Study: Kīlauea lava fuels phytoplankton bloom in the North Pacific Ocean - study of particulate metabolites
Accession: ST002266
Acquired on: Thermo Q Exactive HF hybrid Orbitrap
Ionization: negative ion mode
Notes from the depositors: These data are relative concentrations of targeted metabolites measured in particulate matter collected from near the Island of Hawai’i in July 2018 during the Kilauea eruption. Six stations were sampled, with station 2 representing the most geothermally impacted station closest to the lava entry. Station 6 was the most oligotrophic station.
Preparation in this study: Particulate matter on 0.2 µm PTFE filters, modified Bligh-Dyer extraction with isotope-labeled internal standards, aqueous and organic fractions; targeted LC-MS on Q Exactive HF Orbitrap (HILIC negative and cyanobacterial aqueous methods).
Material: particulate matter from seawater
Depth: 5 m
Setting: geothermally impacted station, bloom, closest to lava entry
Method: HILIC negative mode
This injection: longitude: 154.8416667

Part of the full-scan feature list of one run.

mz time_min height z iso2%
296.688 9.04 7.8e6 - -
294.689 9.04 6.8e6 - -
140.918 9.04 5.4e6 - -
298.686 9.04 4.8e6 - -
392.820 9.04 4.3e6 - -
390.822 9.04 3.3e6 - -
74.993 9.04 2.8e6 - -
300.684 9.04 2.0e6 - -
394.818 9.04 1.3e6 - -
249.977 9.04 1.2e6 - -
302.682 9.04 5.2e5 - -
61.001 9.07 5.8e5 - -
182.824 9.13 2.3e6 - -
180.826 9.13 1.2e6 - -
184.822 9.15 1.1e6 - -
60.983 9.15 5.5e5 - -
61.001 9.18 5.1e5 - -
60.983 9.19 5.1e5 - -
337.906 9.21 1.2e6 - -
339.904 9.21 5.3e5 - -
90.970 9.27 1.3e6 - -
132.983 9.30 5.0e5 - -
348.870 9.31 7.1e5 - -
346.872 9.33 9.4e5 - -
123.901 9.33 7.8e5 - -
176.817 9.33 4.0e5 - -
178.815 9.35 6.5e5 - -
76.990 9.35 4.0e5 - -
167.836 9.41 6.8e5 - -
60.983 9.41 4.9e5 - -
171.831 9.41 4.4e5 - -
169.833 9.42 8.8e5 - -
291.067 9.51 4.4e5 1 -
129.892 9.53 1.1e6 - -
131.889 9.53 1.1e6 - -
253.093 9.53 7.2e5 - -
141.066 9.54 1.6e6 - -
134.894 9.54 1.5e6 - -
155.910 9.54 1.4e6 - -
289.070 9.56 1.3e6 1 -
132.867 9.59 3.1e6 - -
134.864 9.59 2.1e6 - -
136.862 9.59 9.0e5 - -
136.891 9.59 5.5e5 - -
129.892 9.60 2.1e6 - -
155.910 9.62 1.5e6 1 -
174.839 9.65 6.1e5 - -
172.841 9.65 4.0e5 - -
157.907 9.66 1.1e6 - -
129.892 9.72 3.9e6 - -
132.867 9.72 2.7e6 - -
206.846 9.72 4.4e5 - -
92.959 9.77 7.5e5 - -
208.934 9.80 1.8e6 - -
210.931 9.80 7.1e5 - -
144.869 9.83 5.5e5 - -
226.809 9.89 1.8e6 1 44
74.993 9.89 8.1e5 - -
225.813 9.89 5.3e5 - -
92.959 9.92 7.7e5 - -
96.969 10.00 1.9e6 - -
98.966 10.00 8.2e5 - -
288.909 10.00 6.2e5 - -
92.927 10.00 5.3e5 - -
212.940 10.00 4.8e5 1 73
232.925 10.02 1.6e6 - -
172.957 10.02 4.6e5 - -
286.912 10.03 1.3e6 - -
106.040 10.06 6.9e5 - -
92.927 10.13 5.8e5 - -
155.001 10.14 1.3e6 - -
212.948 10.14 4.2e5 1 53
133.886 10.16 3.0e6 - -
244.083 10.19 1.2e6 1 -
61.987 10.20 9.1e5 - -
246.057 10.26 1.1e6 - -
126.903 10.26 6.1e5 - -
106.040 10.26 4.7e5 - -
248.054 10.30 4.0e5 - -
144.869 10.33 3.0e6 - -
289.070 10.34 5.3e5 1 38
196.064 10.34 4.5e5 - -
133.886 10.37 3.5e6 - -
217.048 10.37 6.0e5 - -
114.919 10.45 4.9e5 - -
110.925 10.47 2.5e6 - -
133.886 10.48 3.6e6 - -
112.922 10.50 2.0e6 - -
70.945 10.50 6.0e5 - -
94.924 10.50 5.6e5 - -
135.883 10.55 4.2e5 - -
92.927 10.68 8.3e5 - -
72.942 10.73 7.6e5 - -
167.020 10.78 5.3e5 - -
245.043 10.82 1.4e6 1 -
154.017 10.82 6.2e5 - -
89.968 10.82 3.9e5 - -
94.924 10.84 5.1e5 - -
338.966 10.84 4.3e5 1 68
142.972 10.90 1.2e6 - -
